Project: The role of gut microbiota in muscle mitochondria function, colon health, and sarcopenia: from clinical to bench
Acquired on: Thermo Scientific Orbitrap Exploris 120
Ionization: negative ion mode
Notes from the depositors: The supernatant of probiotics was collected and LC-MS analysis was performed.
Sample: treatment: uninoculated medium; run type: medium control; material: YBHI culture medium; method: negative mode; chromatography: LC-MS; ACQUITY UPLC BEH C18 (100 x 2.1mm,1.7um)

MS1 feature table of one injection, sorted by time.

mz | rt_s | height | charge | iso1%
491.2 | 166 | 3.6e5 | - | -
82.0 | 166 | 3.1e5 | - | -
497.3 | 166 | 2.5e5 | - | -
446.2 | 166 | 2.1e5 | - | -
144.0 | 167 | 2.8e6 | - | -
389.2 | 167 | 2.0e6 | - | -
126.0 | 167 | 1.4e6 | - | -
357.2 | 167 | 1.1e6 | - | -
400.2 | 167 | 7.0e5 | - | -
476.3 | 167 | 6.5e5 | - | -
331.1 | 167 | 5.9e5 | - | -
405.2 | 167 | 3.1e5 | - | -
351.2 | 167 | 3.0e5 | - | -
349.1 | 167 | 1.7e5 | - | -
277.1 | 167 | 3.0e6 | - | -
617.3 | 167 | 1.5e6 | 1 | 35
301.1 | 167 | 1.4e6 | - | -
492.3 | 167 | 1.3e6 | 1 | 26
484.3 | 167 | 1.3e6 | 1 | 34
172.1 | 167 | 1.0e6 | - | -
292.1 | 167 | 6.0e5 | - | -
70.0 | 167 | 5.8e5 | - | -
324.2 | 167 | 5.7e5 | - | -
498.3 | 167 | 5.4e5 | - | -
286.1 | 167 | 5.0e5 | - | -
304.0 | 167 | 3.7e5 | - | -
308.1 | 167 | 3.7e5 | - | -
749.5 | 167 | 3.3e5 | - | -
570.3 | 167 | 3.0e5 | - | -
294.1 | 167 | 2.8e5 | - | -
455.3 | 168 | 2.3e6 | - | -
551.3 | 168 | 1.8e6 | 1 | 26
512.3 | 168 | 1.4e6 | - | -
345.1 | 168 | 1.2e6 | - | -
448.2 | 168 | 1.1e6 | 1 | 19
290.1 | 168 | 7.7e5 | - | -
724.4 | 168 | 4.0e5 | - | -
350.1 | 168 | 3.4e5 | - | -
327.2 | 168 | 2.2e5 | - | -
156.1 | 168 | 1.9e5 | - | -
505.2 | 168 | 1.7e5 | - | -
788.5 | 168 | 1.7e5 | - | -
281.1 | 169 | 1.8e6 | - | -
431.2 | 169 | 1.1e6 | - | -
665.4 | 169 | 3.8e5 | - | -
744.4 | 169 | 3.7e5 | - | -
858.4 | 169 | 3.4e5 | - | -
72.4 | 169 | 7.7e5 | - | -
587.3 | 169 | 4.9e5 | - | -
256.1 | 169 | 4.6e5 | - | -
474.3 | 169 | 4.1e5 | - | -
475.2 | 169 | 3.4e5 | - | -
72.3 | 170 | 2.1e6 | - | -
564.2 | 170 | 1.8e6 | 1 | 30
264.1 | 170 | 1.7e6 | - | -
241.1 | 170 | 1.6e6 | - | -
979.5 | 170 | 1.1e6 | 1 | 50
536.2 | 170 | 8.5e5 | 1 | 37
443.2 | 170 | 7.9e5 | - | -
631.3 | 170 | 7.0e5 | 1 | 34
442.2 | 170 | 6.7e5 | - | -
434.2 | 170 | 3.6e5 | - | -
460.2 | 170 | 3.3e5 | - | -
692.3 | 170 | 3.2e5 | 1 | 38
698.3 | 170 | 3.2e5 | - | -
742.4 | 170 | 2.7e5 | - | -
586.3 | 170 | 2.6e5 | - | -
313.1 | 170 | 2.5e5 | - | -
198.1 | 170 | 2.4e5 | - | -
758.5 | 170 | 2.3e5 | - | -
515.3 | 170 | 1.5e5 | - | -
634.2 | 171 | 2.9e6 | 1 | 26
370.2 | 171 | 2.4e6 | - | -
647.3 | 171 | 2.2e6 | - | -
454.3 | 171 | 1.8e6 | - | -
364.1 | 171 | 1.6e6 | - | -
470.3 | 171 | 1.3e6 | - | -
391.2 | 171 | 1.2e6 | - | -
111.0 | 171 | 1.0e6 | - | -
956.4 | 171 | 9.7e5 | 1 | 43
441.2 | 171 | 9.3e5 | - | -
392.1 | 171 | 7.7e5 | - | -
520.2 | 171 | 7.2e5 | - | -
624.2 | 171 | 5.8e5 | - | -
661.3 | 171 | 5.3e5 | - | -
230.1 | 171 | 5.2e5 | - | -
412.2 | 171 | 4.6e5 | - | -
611.1 | 171 | 3.7e5 | - | -
712.3 | 171 | 3.1e5 | 1 | 65
543.2 | 171 | 2.3e5 | - | -
728.4 | 171 | 2.2e5 | - | -
195.1 | 171 | 1.7e5 | - | -
695.3 | 171 | 1.6e5 | - | -
399.2 | 171 | 3.0e6 | - | -
455.3 | 171 | 2.9e6 | 1 | 28
613.3 | 171 | 2.8e6 | 1 | 29
413.2 | 171 | 2.8e6 | 1 | 23
150.0 | 171 | 2.5e6 | - | -
200.1 | 171 | 2.5e6 | - | -
389.2 | 171 | 1.9e6 | - | -
343.2 | 171 | 1.8e6 | - | -
472.2 | 171 | 1.4e6 | 1 | 49
439.2 | 171 | 1.4e6 | - | -
375.1 | 171 | 1.2e6 | - | -
100.0 | 171 | 1.1e6 | - | -
526.3 | 171 | 9.0e5 | - | -
347.1 | 171 | 8.8e5 | - | -
356.2 | 171 | 8.2e5 | - | -
74.0 | 171 | 7.2e5 | - | -
477.2 | 171 | 6.9e5 | - | -
603.3 | 171 | 6.8e5 | 1 | 32
569.3 | 171 | 6.3e5 | - | -
462.2 | 171 | 5.6e5 | - | -
606.3 | 171 | 5.6e5 | 1 | 54
463.3 | 171 | 5.1e5 | - | -
461.2 | 171 | 4.6e5 | - | -
502.2 | 171 | 4.2e5 | - | -
488.2 | 171 | 3.8e5 | - | -
508.3 | 171 | 3.8e5 | - | -
573.3 | 171 | 3.5e5 | - | -
519.2 | 171 | 3.1e5 | - | -
209.1 | 171 | 3.1e5 | - | -
671.3 | 171 | 3.0e5 | - | -
192.0 | 171 | 2.6e5 | - | -
257.1 | 171 | 2.5e5 | - | -
510.2 | 171 | 1.8e5 | - | -
269.2 | 171 | 1.7e5 | - | -
142.1 | 172 | 1.5e6 | - | -
102.0 | 172 | 1.1e6 | - | -
599.3 | 172 | 7.0e5 | 1 | 62
404.2 | 172 | 6.9e5 | - | -
602.3 | 172 | 5.7e5 | - | -
543.3 | 172 | 3.7e5 | - | -
382.2 | 172 | 1.6e5 | - | -
270.1 | 173 | 1.7e6 | - | -
403.2 | 173 | 1.2e6 | - | -
348.1 | 173 | 1.1e6 | - | -
566.3 | 173 | 9.9e5 | 1 | 35
335.1 | 173 | 7.5e5 | - | -
447.2 | 173 | 4.8e5 | - | -
432.2 | 173 | 2.6e5 | - | -
628.3 | 173 | 2.6e5 | - | -
197.1 | 173 | 2.5e5 | - | -
440.3 | 173 | 2.6e6 | - | -
574.3 | 173 | 1.9e6 | 1 | 39
556.3 | 173 | 9.0e5 | 1 | 31
359.2 | 173 | 8.5e5 | - | -
501.3 | 173 | 8.4e5 | - | -
313.2 | 173 | 4.4e5 | - | -
601.3 | 173 | 2.8e5 | - | -
243.1 | 173 | 2.8e5 | - | -
527.2 | 174 | 1.1e6 | - | -
386.2 | 174 | 1.0e6 | - | -
338.1 | 174 | 5.1e5 | - | -
129.1 | 174 | 5.1e5 | - | -
466.2 | 174 | 4.1e5 | - | -
337.1 | 174 | 3.0e5 | - | -
547.3 | 174 | 2.4e5 | - | -
122.0 | 174 | 1.5e5 | - | -
267.1 | 175 | 3.0e6 | - | -
176.1 | 175 | 2.3e6 | - | -
409.2 | 175 | 9.8e5 | - | -
559.3 | 175 | 8.2e5 | - | -
512.3 | 175 | 7.6e5 | - | -
293.2 | 175 | 7.5e5 | 1 | 23
478.2 | 175 | 6.0e5 | - | -
105.0 | 175 | 5.4e5 | - | -
645.3 | 175 | 3.9e5 | - | -
495.3 | 175 | 3.7e5 | - | -
583.3 | 175 | 3.5e5 | - | -
423.2 | 175 | 2.3e5 | - | -
181.1 | 175 | 2.9e6 | - | -
367.1 | 175 | 2.4e6 | 1 | 15
468.3 | 175 | 2.3e6 | 1 | 29
346.1 | 175 | 1.9e6 | - | -
229.1 | 175 | 4.3e5 | - | -
253.1 | 175 | 3.2e5 | - | -
709.3 | 175 | 3.1e5 | - | -
419.2 | 176 | 2.0e6 | 1 | 19
306.1 | 176 | 1.7e6 | - | -
291.1 | 176 | 1.6e6 | 1 | 20
438.2 | 176 | 1.5e6 | - | -
273.1 | 176 | 1.4e6 | - | -
218.1 | 176 | 1.3e6 | - | -
517.3 | 176 | 1.1e6 | - | -
320.1 | 176 | 1.0e6 | - | -
321.1 | 176 | 1.0e6 | - | -
157.0 | 176 | 8.9e5 | - | -
170.0 | 176 | 8.1e5 | - | -
85.0 | 176 | 8.0e5 | - | -
310.2 | 176 | 7.3e5 | - | -
373.2 | 176 | 7.0e5 | - | -
547.3 | 176 | 6.9e5 | - | -
371.2 | 176 | 5.5e5 | - | -
242.1 | 176 | 3.6e5 | - | -
598.2 | 176 | 3.1e5 | - | -
333.1 | 176 | 2.1e5 | - | -
91.0 | 176 | 1.6e5 | - | -
143.0 | 177 | 2.1e6 | - | -
484.3 | 177 | 2.0e6 | 1 | 32
193.0 | 177 | 1.7e6 | - | -
378.2 | 177 | 1.5e6 | - | -
147.1 | 177 | 1.4e6 | - | -
239.1 | 177 | 9.5e5 | - | -
269.1 | 177 | 7.4e5 | - | -
240.1 | 177 | 5.3e5 | - | -
340.1 | 177 | 3.5e5 | - | -
327.1 | 177 | 3.4e5 | - | -
95.0 | 177 | 3.4e5 | - | -
83.0 | 177 | 2.8e5 | - | -
673.4 | 177 | 1.6e5 | - | -
355.2 | 177 | 2.6e6 | - | -
503.3 | 177 | 9.7e5 | - | -
118.1 | 177 | 9.0e5 | - | -
433.2 | 177 | 7.6e5 | - | -
674.4 | 177 | 5.7e5 | - | -
254.2 | 177 | 5.0e5 | - | -
761.4 | 177 | 5.0e5 | - | -
647.3 | 177 | 4.0e5 | - | -
533.3 | 177 | 3.5e5 | - | -
525.3 | 177 | 2.5e5 | - | -
403.2 | 178 | 3.0e6 | 1 | 22
405.2 | 178 | 2.4e6 | 1 | 20
488.2 | 178 | 1.8e6 | - | -
629.3 | 178 | 1.6e6 | - | -
141.0 | 178 | 9.6e5 | - | -
349.0 | 178 | 7.6e5 | - | -
599.3 | 178 | 6.8e5 | - | -
352.2 | 178 | 6.0e5 | - | -
554.2 | 178 | 3.6e5 | - | -
548.3 | 178 | 2.4e5 | - | -
112.0 | 178 | 1.9e5 | - | -
369.2 | 179 | 2.0e6 | - | -
402.2 | 179 | 1.6e6 | - | -
569.3 | 179 | 7.9e5 | - | -
518.3 | 179 | 7.6e5 | - | -
563.3 | 179 | 5.9e5 | - | -
539.2 | 179 | 4.7e5 | - | -
374.2 | 179 | 4.1e5 | - | -
690.3 | 179 | 3.6e5 | - | -
155.1 | 179 | 3.0e6 | - | -
564.3 | 179 | 2.4e6 | - | -
262.1 | 179 | 2.0e6 | - | -
474.2 | 179 | 1.5e6 | 1 | 21
299.2 | 179 | 4.8e5 | - | -
339.2 | 179 | 2.0e5 | - | -
963.6 | 179 | 1.8e5 | - | -
87.0 | 180 | 3.0e6 | - | -
226.1 | 180 | 1.5e6 | - | -
285.1 | 180 | 1.2e6 | - | -
467.2 | 180 | 1.1e6 | - | -
276.1 | 180 | 8.7e5 | - | -
171.1 | 180 | 8.7e5 | - | -
417.2 | 180 | 7.2e5 | - | -
609.3 | 180 | 6.4e5 | - | -
751.4 | 180 | 6.1e5 | - | -
511.3 | 180 | 5.9e5 | - | -
615.3 | 181 | 2.7e6 | 1 | 35
293.1 | 181 | 2.2e6 | - | -
514.2 | 181 | 1.4e6 | 1 | 23
415.2 | 181 | 1.4e6 | - | -
388.2 | 181 | 1.3e6 | - | -
424.2 | 181 | 1.3e6 | - | -
457.2 | 181 | 1.2e6 | - | -
247.1 | 181 | 1.0e6 | - | -
332.1 | 181 | 9.2e5 | - | -
512.3 | 181 | 8.5e5 | - | -
185.0 | 181 | 8.2e5 | - | -
390.2 | 181 | 8.1e5 | - | -
559.3 | 181 | 7.8e5 | - | -
248.1 | 181 | 7.3e5 | - | -
416.2 | 181 | 7.1e5 | - | -
418.2 | 181 | 7.1e5 | - | -
498.3 | 181 | 6.8e5 | - | -
504.2 | 181 | 6.6e5 | 1 | 40
489.2 | 181 | 5.7e5 | - | -
492.3 | 181 | 5.6e5 | - | -
555.3 | 181 | 5.1e5 | - | -
198.1 | 181 | 4.5e5 | - | -
519.3 | 181 | 3.8e5 | - | -
191.0 | 181 | 2.9e5 | - | -
349.2 | 181 | 2.5e6 | - | -
301.2 | 181 | 2.2e6 | - | -
389.2 | 181 | 1.9e6 | - | -
359.2 | 181 | 1.7e6 | - | -
603.2 | 181 | 1.6e6 | - | -
329.2 | 181 | 1.4e6 | - | -
326.1 | 181 | 1.2e6 | - | -
331.1 | 181 | 8.2e5 | - | -
496.2 | 181 | 8.2e5 | - | -
236.1 | 181 | 7.8e5 | - | -
413.2 | 181 | 7.7e5 | - | -
528.3 | 181 | 6.4e5 | - | -
336.1 | 181 | 6.3e5 | - | -
341.2 | 181 | 4.6e5 | - | -
368.2 | 181 | 4.2e5 | - | -
491.2 | 181 | 4.2e5 | - | -
190.1 | 181 | 4.1e5 | - | -
668.3 | 181 | 3.9e5 | - | -
146.0 | 182 | 2.8e6 | - | -
263.1 | 182 | 1.5e6 | - | -
163.0 | 182 | 8.9e5 | - | -
202.1 | 182 | 7.8e5 | - | -
283.3 | 183 | 3.6e5 | - | -
283.1 | 183 | 8.1e5 | - | -
475.2 | 183 | 1.7e5 | - | -
278.0 | 184 | 2.5e6 | - | -
218.0 | 184 | 9.5e5 | - | -
237.1 | 184 | 8.8e5 | - | -
422.0 | 184 | 8.3e5 | - | -
519.9 | 184 | 5.0e5 | - | -
316.1 | 184 | 4.1e5 | - | -
548.2 | 184 | 3.9e5 | - | -
376.0 | 184 | 3.2e5 | - | -
210.1 | 184 | 2.8e5 | - | -
337.0 | 184 | 2.5e5 | - | -
435.0 | 184 | 2.0e5 | - | -
960.5 | 184 | 1.5e5 | - | -
612.3 | 185 | 2.4e6 | 1 | 32
185.1 | 185 | 1.5e6 | - | -
394.1 | 185 | 1.2e6 | - | -
492.1 | 185 | 8.4e5 | - | -
672.3 | 185 | 6.9e5 | - | -
365.0 | 185 | 6.2e5 | - | -
200.0 | 185 | 6.1e5 | - | -
504.3 | 185 | 5.0e5 | - | -
590.1 | 185 | 4.4e5 | - | -
327.1 | 185 | 3.8e5 | - | -
237.9 | 185 | 3.8e5 | - | -
688.0 | 185 | 2.8e5 | - | -
463.0 | 185 | 2.5e5 | - | -
317.1 | 185 | 1.5e5 | - | -
271.1 | 185 | 2.4e6 | - | -
315.2 | 185 | 8.4e5 | - | -
467.0 | 185 | 4.3e5 | - | -
342.1 | 185 | 3.4e5 | - | -
808.2 | 185 | 1.6e5 | - | -
228.1 | 186 | 1.2e6 | - | -
140.0 | 186 | 6.1e5 | - | -
942.8 | 186 | 3.9e5 | - | -
846.8 | 186 | 2.7e5 | - | -
433.9 | 186 | 2.2e5 | - | -
710.3 | 186 | 2.1e5 | - | -
294.1 | 186 | 1.9e5 | - | -
424.0 | 186 | 1.4e5 | - | -
408.0 | 187 | 2.6e6 | 1 | 36
506.0 | 187 | 2.5e6 | 1 | 30
603.9 | 187 | 2.0e6 | 1 | 16
746.9 | 187 | 1.7e6 | 1 | 20
842.8 | 187 | 1.5e6 | 1 | 20
701.9 | 187 | 1.3e6 | - | -
844.8 | 187 | 9.4e5 | - | -
799.9 | 187 | 8.6e5 | - | -
491.2 | 187 | 8.3e5 | - | -
836.4 | 187 | 7.0e5 | 1 | 48
686.8 | 187 | 6.5e5 | - | -
605.9 | 187 | 6.4e5 | 1 | 21
784.8 | 187 | 6.3e5 | 1 | 16
940.8 | 187 | 5.6e5 | 1 | 35
454.9 | 187 | 5.5e5 | - | -
703.9 | 187 | 5.5e5 | - | -
310.9 | 187 | 5.4e5 | - | -
589.2 | 187 | 5.1e5 | - | -
588.8 | 187 | 4.8e5 | - | -
801.9 | 187 | 4.7e5 | - | -
688.8 | 187 | 4.5e5 | - | -
786.8 | 187 | 4.3e5 | - | -
882.8 | 187 | 3.7e5 | 1 | 28
687.1 | 187 | 3.7e5 | - | -
71.9 | 187 | 3.6e5 | - | -
980.7 | 187 | 3.4e5 | - | -
884.8 | 187 | 3.4e5 | - | -
1038.8 | 187 | 2.9e5 | - | -
410.9 | 187 | 2.8e5 | - | -
302.2 | 187 | 2.6e5 | - | -
874.4 | 187 | 2.5e5 | - | -
982.7 | 187 | 2.5e5 | - | -
1040.8 | 187 | 2.3e5 | - | -
481.1 | 187 | 2.1e5 | - | -
1080.7 | 187 | 1.7e5 | - | -
590.9 | 187 | 1.7e5 | - | -
531.9 | 187 | 1.6e5 | - | -
437.0 | 187 | 1.6e5 | - | -
453.2 | 187 | 2.2e6 | 1 | 28
184.1 | 188 | 3.9e5 | - | -
668.2 | 188 | 3.3e5 | - | -
314.6 | 188 | 3.1e5 | - | -
541.2 | 188 | 1.5e5 | - | -
354.2 | 189 | 1.4e6 | - | -
297.1 | 189 | 8.0e5 | - | -
475.2 | 189 | 7.7e5 | - | -
284.2 | 189 | 7.7e5 | - | -
787.3 | 189 | 7.7e5 | 1 | 44
630.3 | 189 | 7.5e5 | 1 | 40
338.2 | 189 | 6.9e5 | - | -
371.2 | 189 | 6.5e5 | - | -
471.3 | 189 | 6.1e5 | - | -
237.0 | 189 | 6.1e5 | - | -
320.2 | 189 | 5.9e5 | - | -
364.2 | 189 | 5.0e5 | - | -
